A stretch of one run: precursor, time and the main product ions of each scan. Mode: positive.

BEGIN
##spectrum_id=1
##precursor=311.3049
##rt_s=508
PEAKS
	mz:85.099 ab:357
	mz:90.980 ab:372
	mz:109.952 ab:160
	mz:112.077 ab:445
	mz:124.083 ab:387
	mz:135.050 ab:408
	mz:138.065 ab:357
	mz:161.097 ab:321
	mz:162.909 ab:335
	mz:172.076 ab:335
	mz:176.121 ab:452
	mz:177.051 ab:423
	mz:184.884 ab:241
	mz:195.097 ab:233
	mz:198.102 ab:248
	mz:207.138 ab:343
	mz:213.150 ab:197
	mz:225.074 ab:357
	mz:226.954 ab:379
	mz:242.923 ab:241
	mz:244.123 ab:357
	mz:249.998 ab:277
	mz:253.142 ab:314
	mz:254.247 ab:299
	mz:295.224 ab:387
	mz:296.150 ab:160
	mz:309.298 ab:226
	mz:311.301 ab:999
END

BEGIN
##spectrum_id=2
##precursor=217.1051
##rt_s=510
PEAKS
	mz:90.973 ab:126
	mz:135.924 ab:299
	mz:141.112 ab:190
	mz:158.066 ab:173
	mz:165.045 ab:223
	mz:176.089 ab:177
	mz:176.197 ab:42
	mz:177.109 ab:202
	mz:180.133 ab:253
	mz:189.117 ab:219
	mz:189.788 ab:122
	mz:199.116 ab:198
	mz:214.845 ab:84
	mz:217.103 ab:999
END

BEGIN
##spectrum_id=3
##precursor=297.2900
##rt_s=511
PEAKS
	mz:97.097 ab:219
	mz:98.105 ab:206
	mz:143.126 ab:150
	mz:184.053 ab:244
	mz:184.890 ab:141
	mz:185.891 ab:223
	mz:186.181 ab:150
	mz:189.082 ab:321
	mz:193.194 ab:206
	mz:198.046 ab:111
	mz:200.128 ab:232
	mz:252.873 ab:111
	mz:255.130 ab:171
	mz:256.258 ab:214
	mz:257.150 ab:129
	mz:257.247 ab:236
	mz:265.241 ab:163
	mz:281.334 ab:124
	mz:282.172 ab:111
	mz:297.286 ab:999
END

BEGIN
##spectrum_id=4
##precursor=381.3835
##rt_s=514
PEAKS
	mz:97.104 ab:439
	mz:99.059 ab:424
	mz:111.115 ab:316
	mz:125.095 ab:309
	mz:131.108 ab:453
	mz:139.150 ab:323
	mz:152.039 ab:338
	mz:203.059 ab:374
	mz:219.208 ab:302
	mz:226.249 ab:323
	mz:242.847 ab:316
	mz:250.082 ab:374
	mz:272.069 ab:302
	mz:303.305 ab:331
	mz:320.345 ab:424
	mz:321.320 ab:733
	mz:321.385 ab:302
	mz:326.706 ab:316
	mz:335.217 ab:309
	mz:337.361 ab:316
	mz:338.343 ab:941
	mz:350.352 ab:474
	mz:354.316 ab:309
	mz:362.286 ab:460
	mz:367.280 ab:316
	mz:379.171 ab:295
	mz:379.357 ab:388
	mz:381.388 ab:999
END

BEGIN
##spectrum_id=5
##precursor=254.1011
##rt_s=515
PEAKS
	mz:87.046 ab:112
	mz:109.096 ab:294
	mz:118.063 ab:306
	mz:172.098 ab:999
	mz:173.096 ab:253
	mz:180.081 ab:71
	mz:183.046 ab:347
	mz:211.969 ab:165
	mz:217.088 ab:300
	mz:254.104 ab:552
END

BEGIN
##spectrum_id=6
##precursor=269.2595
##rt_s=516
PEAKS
	mz:85.102 ab:299
	mz:101.061 ab:299
	mz:155.054 ab:272
	mz:169.078 ab:292
	mz:186.115 ab:421
	mz:187.114 ab:367
	mz:189.119 ab:197
	mz:195.126 ab:279
	mz:200.118 ab:285
	mz:226.256 ab:462
	mz:228.128 ab:313
	mz:239.208 ab:238
	mz:250.176 ab:333
	mz:263.116 ab:489
	mz:269.263 ab:999
END

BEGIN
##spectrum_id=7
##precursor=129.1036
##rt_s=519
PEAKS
	mz:101.082 ab:132
	mz:129.103 ab:999
END

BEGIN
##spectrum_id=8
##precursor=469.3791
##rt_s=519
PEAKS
	mz:129.065 ab:508
	mz:130.063 ab:410
	mz:133.087 ab:401
	mz:173.010 ab:311
	mz:183.047 ab:270
	mz:190.928 ab:262
	mz:200.957 ab:369
	mz:213.195 ab:319
	mz:216.925 ab:328
	mz:254.158 ab:500
	mz:269.104 ab:434
	mz:287.192 ab:385
	mz:301.145 ab:319
	mz:332.058 ab:279
	mz:332.301 ab:295
	mz:341.276 ab:524
	mz:361.190 ab:393
	mz:368.253 ab:549
	mz:383.302 ab:369
	mz:387.333 ab:360
	mz:388.316 ab:279
	mz:420.723 ab:401
	mz:421.413 ab:295
	mz:422.348 ab:279
	mz:434.326 ab:360
	mz:448.393 ab:369
	mz:467.392 ab:262
	mz:469.383 ab:999
END

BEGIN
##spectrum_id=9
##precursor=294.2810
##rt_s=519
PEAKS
	mz:90.979 ab:500
	mz:148.089 ab:676
	mz:158.971 ab:735
	mz:159.977 ab:382
	mz:163.906 ab:500
	mz:164.049 ab:73
	mz:201.143 ab:646
	mz:207.125 ab:999
	mz:226.955 ab:661
	mz:227.960 ab:485
	mz:229.054 ab:73
	mz:252.259 ab:529
	mz:254.088 ab:617
	mz:263.178 ab:264
	mz:294.283 ab:808
END

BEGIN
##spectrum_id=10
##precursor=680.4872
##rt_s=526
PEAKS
	mz:135.009 ab:186
	mz:142.069 ab:208
	mz:215.087 ab:154
	mz:229.142 ab:173
	mz:241.097 ab:160
	mz:259.117 ab:166
	mz:327.074 ab:266
	mz:351.229 ab:192
	mz:376.851 ab:183
	mz:383.143 ab:221
	mz:405.094 ab:170
	mz:438.880 ab:173
	mz:439.212 ab:420
	mz:495.272 ab:791
	mz:511.306 ab:218
	mz:551.339 ab:384
	mz:552.335 ab:291
	mz:554.315 ab:170
	mz:607.398 ab:320
	mz:608.403 ab:333
	mz:663.459 ab:999
	mz:664.458 ab:301
	mz:665.470 ab:215
	mz:676.890 ab:157
	mz:677.573 ab:166
	mz:678.344 ab:173
	mz:678.444 ab:157
	mz:678.598 ab:263
END

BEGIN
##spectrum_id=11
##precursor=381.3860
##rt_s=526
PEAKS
	mz:97.102 ab:446
	mz:107.083 ab:392
	mz:135.000 ab:526
	mz:142.128 ab:419
	mz:180.172 ab:419
	mz:204.143 ab:508
	mz:209.240 ab:419
	mz:224.164 ab:482
	mz:226.947 ab:384
	mz:236.241 ab:669
	mz:244.934 ab:339
	mz:265.269 ab:589
	mz:277.279 ab:437
	mz:296.324 ab:446
	mz:308.117 ab:384
	mz:314.198 ab:428
	mz:320.331 ab:428
	mz:335.313 ab:348
	mz:335.360 ab:348
	mz:336.358 ab:490
	mz:337.052 ab:348
	mz:338.344 ab:660
	mz:351.348 ab:410
	mz:362.340 ab:357
	mz:364.322 ab:348
	mz:371.837 ab:482
	mz:379.379 ab:696
	mz:381.383 ab:999
END

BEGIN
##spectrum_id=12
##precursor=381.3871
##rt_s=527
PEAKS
	mz:85.104 ab:177
	mz:112.111 ab:174
	mz:131.094 ab:156
	mz:139.113 ab:152
	mz:141.111 ab:184
	mz:152.147 ab:159
	mz:163.152 ab:170
	mz:166.170 ab:174
	mz:170.153 ab:251
	mz:214.099 ab:135
	mz:226.953 ab:191
	mz:253.278 ab:131
	mz:254.247 ab:159
	mz:265.256 ab:138
	mz:267.187 ab:195
	mz:303.311 ab:156
	mz:320.335 ab:266
	mz:321.322 ab:315
	mz:323.181 ab:227
	mz:335.302 ab:220
	mz:337.328 ab:170
	mz:338.339 ab:237
	mz:338.415 ab:209
	mz:339.348 ab:202
	mz:377.347 ab:198
	mz:379.367 ab:241
	mz:379.397 ab:166
	mz:381.387 ab:999
END

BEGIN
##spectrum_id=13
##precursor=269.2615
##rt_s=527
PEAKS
	mz:98.986 ab:338
	mz:135.002 ab:413
	mz:155.052 ab:142
	mz:159.970 ab:271
	mz:160.068 ab:178
	mz:186.118 ab:511
	mz:202.072 ab:200
	mz:213.079 ab:142
	mz:213.137 ab:173
	mz:226.253 ab:200
	mz:228.144 ab:89
	mz:230.136 ab:204
	mz:244.166 ab:213
	mz:252.061 ab:186
	mz:269.258 ab:999
END

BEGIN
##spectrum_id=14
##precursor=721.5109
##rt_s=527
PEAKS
	mz:87.046 ab:551
	mz:157.119 ab:411
	mz:216.922 ab:439
	mz:283.107 ab:476
	mz:283.847 ab:616
	mz:302.150 ab:401
	mz:327.087 ab:514
	mz:328.082 ab:504
	mz:353.950 ab:738
	mz:354.860 ab:430
	mz:400.768 ab:383
	mz:424.890 ab:430
	mz:474.270 ab:467
	mz:477.662 ab:486
	mz:495.271 ab:392
	mz:551.318 ab:495
	mz:552.338 ab:495
	mz:554.125 ab:392
	mz:625.371 ab:439
	mz:650.077 ab:411
	mz:663.472 ab:654
	mz:664.468 ab:495
	mz:665.487 ab:430
	mz:669.087 ab:448
	mz:672.645 ab:430
	mz:719.531 ab:747
	mz:719.589 ab:999
	mz:721.512 ab:616
END

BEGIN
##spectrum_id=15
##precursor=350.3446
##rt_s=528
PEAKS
	mz:83.020 ab:50
	mz:95.085 ab:60
	mz:98.117 ab:46
	mz:111.124 ab:62
	mz:112.116 ab:71
	mz:151.143 ab:48
	mz:161.131 ab:47
	mz:168.180 ab:79
	mz:169.164 ab:48
	mz:169.203 ab:47
	mz:175.151 ab:57
	mz:192.064 ab:59
	mz:211.186 ab:60
	mz:216.928 ab:55
	mz:230.139 ab:75
	mz:238.220 ab:49
	mz:263.127 ab:67
	mz:264.868 ab:61
	mz:266.128 ab:60
	mz:268.127 ab:70
	mz:303.306 ab:47
	mz:321.324 ab:111
	mz:322.315 ab:72
	mz:333.285 ab:47
	mz:334.953 ab:62
	mz:342.803 ab:60
	mz:348.169 ab:62
	mz:350.344 ab:999
END

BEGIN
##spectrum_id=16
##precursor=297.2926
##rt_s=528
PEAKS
	mz:80.950 ab:287
	mz:111.080 ab:65
	mz:161.015 ab:281
	mz:162.092 ab:183
	mz:162.911 ab:78
	mz:176.149 ab:320
	mz:184.889 ab:548
	mz:217.147 ab:438
	mz:221.017 ab:209
	mz:233.861 ab:261
	mz:233.894 ab:353
	mz:239.086 ab:248
	mz:242.139 ab:229
	mz:246.156 ab:189
	mz:254.288 ab:359
	mz:255.059 ab:65
	mz:256.280 ab:235
	mz:269.238 ab:411
	mz:295.264 ab:85
	mz:297.295 ab:999
END

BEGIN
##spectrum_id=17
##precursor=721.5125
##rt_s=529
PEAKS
	mz:138.136 ab:278
	mz:156.059 ab:322
	mz:175.951 ab:379
	mz:200.949 ab:613
	mz:219.181 ab:436
	mz:282.068 ab:316
	mz:301.215 ab:285
	mz:311.073 ab:297
	mz:321.874 ab:329
	mz:327.736 ab:335
	mz:343.934 ab:373
	mz:383.147 ab:316
	mz:383.178 ab:285
	mz:398.753 ab:272
	mz:406.753 ab:278
	mz:427.932 ab:341
	mz:439.207 ab:557
	mz:445.129 ab:303
	mz:480.207 ab:278
	mz:496.281 ab:348
	mz:648.831 ab:348
	mz:650.914 ab:285
	mz:663.461 ab:303
	mz:664.470 ab:519
	mz:706.701 ab:285
	mz:719.529 ab:999
	mz:719.572 ab:664
	mz:721.507 ab:873
END

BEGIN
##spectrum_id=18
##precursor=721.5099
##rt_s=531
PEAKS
	mz:198.059 ab:556
	mz:205.113 ab:443
	mz:244.844 ab:434
	mz:251.061 ab:582
	mz:266.836 ab:513
	mz:304.911 ab:478
	mz:320.887 ab:374
	mz:329.250 ab:530
	mz:339.113 ab:391
	mz:383.155 ab:417
	mz:414.836 ab:374
	mz:441.291 ab:903
	mz:496.259 ab:382
	mz:551.220 ab:434
	mz:551.329 ab:669
	mz:580.830 ab:434
	mz:607.395 ab:382
	mz:654.729 ab:443
	mz:656.439 ab:374
	mz:663.462 ab:721
	mz:664.463 ab:504
	mz:685.435 ab:712
	mz:690.479 ab:400
	mz:714.465 ab:382
	mz:719.503 ab:625
	mz:719.578 ab:686
	mz:719.747 ab:382
	mz:721.504 ab:999
END

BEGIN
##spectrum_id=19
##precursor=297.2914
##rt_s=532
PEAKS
	mz:95.089 ab:111
	mz:143.116 ab:200
	mz:153.162 ab:124
	mz:155.057 ab:172
	mz:156.183 ab:188
	mz:184.889 ab:200
	mz:184.964 ab:41
	mz:185.029 ab:89
	mz:185.890 ab:150
	mz:194.195 ab:194
	mz:194.943 ab:137
	mz:213.195 ab:45
	mz:214.982 ab:48
	mz:219.091 ab:172
	mz:224.076 ab:124
	mz:226.953 ab:92
	mz:227.226 ab:188
	mz:229.774 ab:220
	mz:232.288 ab:124
	mz:237.159 ab:108
	mz:239.092 ab:159
	mz:252.876 ab:118
	mz:253.879 ab:156
	mz:254.288 ab:165
	mz:255.288 ab:99
	mz:256.258 ab:127
	mz:257.102 ab:159
	mz:297.292 ab:999
END

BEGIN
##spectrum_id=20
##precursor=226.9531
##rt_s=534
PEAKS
	mz:90.976 ab:999
	mz:107.967 ab:151
	mz:109.974 ab:161
	mz:114.090 ab:237
	mz:116.975 ab:331
	mz:119.084 ab:260
	mz:119.103 ab:76
	mz:119.975 ab:137
	mz:132.963 ab:241
	mz:134.910 ab:76
	mz:142.992 ab:204
	mz:143.962 ab:189
	mz:158.964 ab:379
	mz:160.909 ab:189
	mz:161.963 ab:208
	mz:163.965 ab:265
	mz:167.083 ab:156
	mz:176.973 ab:204
	mz:182.894 ab:208
	mz:184.119 ab:322
	mz:206.037 ab:237
	mz:209.087 ab:76
	mz:209.136 ab:166
	mz:226.953 ab:180
END

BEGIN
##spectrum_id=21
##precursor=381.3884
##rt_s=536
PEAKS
	mz:111.084 ab:147
	mz:128.114 ab:136
	mz:139.113 ab:197
	mz:142.130 ab:233
	mz:153.125 ab:161
	mz:171.114 ab:172
	mz:204.089 ab:197
	mz:224.073 ab:132
	mz:226.950 ab:140
	mz:227.216 ab:215
	mz:242.854 ab:197
	mz:252.879 ab:158
	mz:255.138 ab:286
	mz:266.212 ab:193
	mz:292.075 ab:200
	mz:295.148 ab:136
	mz:320.328 ab:208
	mz:321.307 ab:132
	mz:321.350 ab:190
	mz:332.109 ab:204
	mz:336.373 ab:122
	mz:337.327 ab:136
	mz:338.342 ab:251
	mz:343.031 ab:132
	mz:362.339 ab:226
	mz:363.302 ab:175
	mz:379.373 ab:247
	mz:381.387 ab:999
END

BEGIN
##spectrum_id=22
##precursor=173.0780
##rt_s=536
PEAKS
	mz:91.968 ab:47
	mz:97.067 ab:420
	mz:116.980 ab:486
	mz:144.081 ab:383
	mz:151.943 ab:224
	mz:158.095 ab:308
	mz:173.079 ab:999
END

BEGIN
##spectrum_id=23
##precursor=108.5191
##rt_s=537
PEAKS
	mz:107.932 ab:643
	mz:107.969 ab:390
	mz:108.058 ab:999
	mz:108.082 ab:728
END

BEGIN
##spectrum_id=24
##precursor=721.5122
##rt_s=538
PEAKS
	mz:118.090 ab:383
	mz:184.891 ab:344
	mz:207.123 ab:370
	mz:236.140 ab:272
	mz:249.109 ab:292
	mz:266.962 ab:357
	mz:269.946 ab:344
	mz:294.203 ab:305
	mz:313.838 ab:298
	mz:317.197 ab:396
	mz:321.867 ab:318
	mz:323.141 ab:272
	mz:333.132 ab:266
	mz:365.123 ab:363
	mz:365.336 ab:357
	mz:441.303 ab:999
	mz:514.926 ab:266
	mz:524.858 ab:363
	mz:551.329 ab:279
	mz:552.342 ab:305
	mz:651.705 ab:279
	mz:663.459 ab:279
	mz:685.489 ab:292
	mz:711.094 ab:506
	mz:717.912 ab:311
	mz:719.501 ab:266
	mz:719.595 ab:739
	mz:721.516 ab:681
END

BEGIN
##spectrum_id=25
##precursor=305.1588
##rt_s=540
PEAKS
	mz:82.948 ab:99
	mz:89.064 ab:143
	mz:90.976 ab:160
	mz:107.967 ab:134
	mz:166.093 ab:82
	mz:186.892 ab:84
	mz:205.962 ab:70
	mz:208.105 ab:207
	mz:216.901 ab:96
	mz:223.093 ab:131
	mz:227.079 ab:204
	mz:231.798 ab:186
	mz:234.898 ab:73
	mz:235.136 ab:105
	mz:249.137 ab:149
	mz:259.079 ab:82
	mz:259.120 ab:96
	mz:282.899 ab:134
	mz:289.157 ab:111
	mz:303.205 ab:79
	mz:305.160 ab:999
END

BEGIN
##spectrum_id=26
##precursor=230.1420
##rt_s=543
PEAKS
	mz:108.046 ab:251
	mz:117.003 ab:272
	mz:131.972 ab:241
	mz:135.094 ab:319
	mz:140.106 ab:204
	mz:145.075 ab:288
	mz:148.086 ab:261
	mz:154.085 ab:246
	mz:182.990 ab:26
	mz:184.890 ab:173
	mz:184.916 ab:63
	mz:185.890 ab:194
	mz:189.114 ab:298
	mz:212.134 ab:157
	mz:214.119 ab:282
	mz:230.141 ab:999
END

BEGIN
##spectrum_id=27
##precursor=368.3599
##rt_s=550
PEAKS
	mz:80.950 ab:669
	mz:90.979 ab:392
	mz:101.070 ab:491
	mz:109.098 ab:491
	mz:117.111 ab:473
	mz:126.150 ab:410
	mz:133.098 ab:392
	mz:165.975 ab:544
	mz:183.049 ab:446
	mz:184.887 ab:428
	mz:200.965 ab:384
	mz:216.927 ab:437
	mz:240.218 ab:491
	mz:240.967 ab:401
	mz:252.869 ab:464
	mz:252.958 ab:366
	mz:271.162 ab:428
	mz:284.305 ab:535
	mz:293.895 ab:392
	mz:295.291 ab:419
	mz:303.312 ab:366
	mz:321.310 ab:482
	mz:324.334 ab:580
	mz:329.249 ab:446
	mz:366.134 ab:544
	mz:366.357 ab:491
	mz:366.383 ab:455
	mz:368.361 ab:999
END

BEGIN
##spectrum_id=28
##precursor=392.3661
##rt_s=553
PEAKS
	mz:96.923 ab:346
	mz:123.944 ab:218
	mz:124.086 ab:252
	mz:167.050 ab:302
	mz:184.983 ab:213
	mz:190.922 ab:213
	mz:191.183 ab:242
	mz:198.992 ab:203
	mz:224.077 ab:252
	mz:226.954 ab:228
	mz:227.214 ab:282
	mz:252.042 ab:247
	mz:263.149 ab:307
	mz:284.812 ab:223
	mz:294.335 ab:415
	mz:295.342 ab:237
	mz:298.882 ab:267
	mz:302.796 ab:232
	mz:319.271 ab:203
	mz:320.861 ab:198
	mz:335.185 ab:282
	mz:345.288 ab:223
	mz:350.368 ab:317
	mz:351.101 ab:242
	mz:377.288 ab:272
	mz:390.230 ab:262
	mz:390.338 ab:232
	mz:392.369 ab:999
END

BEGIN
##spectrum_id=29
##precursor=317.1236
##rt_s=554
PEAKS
	mz:80.951 ab:264
	mz:90.973 ab:194
	mz:135.117 ab:141
	mz:148.939 ab:189
	mz:159.038 ab:22
	mz:162.996 ab:150
	mz:176.141 ab:172
	mz:199.151 ab:321
	mz:203.107 ab:154
	mz:204.143 ab:44
	mz:226.129 ab:106
	mz:241.804 ab:22
	mz:245.102 ab:224
	mz:248.080 ab:229
	mz:257.168 ab:211
	mz:268.862 ab:167
	mz:269.867 ab:163
	mz:299.257 ab:238
	mz:315.139 ab:484
	mz:315.172 ab:202
	mz:317.126 ab:999
END

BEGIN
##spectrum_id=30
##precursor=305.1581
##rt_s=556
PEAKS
	mz:82.946 ab:160
	mz:107.967 ab:166
	mz:111.865 ab:13
	mz:113.058 ab:163
	mz:140.898 ab:91
	mz:203.127 ab:171
	mz:218.920 ab:75
	mz:220.071 ab:115
	mz:239.094 ab:144
	mz:246.117 ab:139
	mz:248.149 ab:110
	mz:249.135 ab:232
	mz:252.920 ab:75
	mz:263.203 ab:104
	mz:275.161 ab:99
	mz:280.107 ab:13
	mz:288.194 ab:120
	mz:300.814 ab:13
	mz:301.742 ab:72
	mz:303.104 ab:83
	mz:303.156 ab:144
	mz:303.215 ab:107
	mz:305.158 ab:999
END

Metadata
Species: Pan troglodytes
Mass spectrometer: maXis
Study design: Skin swabs from Hadza people and from chimpanzees, plus environmental items such as repellents, were profiled by untargeted LC-MS/MS. The design compares skin of different body sites and species against control blanks.
Preparation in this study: Skin swabs extracted; C18 reversed-phase LC-MS/MS, positive mode, maXis qTOF.
Method: C18 reversed-phase, positive mode, maXis
Material: skin swab
Data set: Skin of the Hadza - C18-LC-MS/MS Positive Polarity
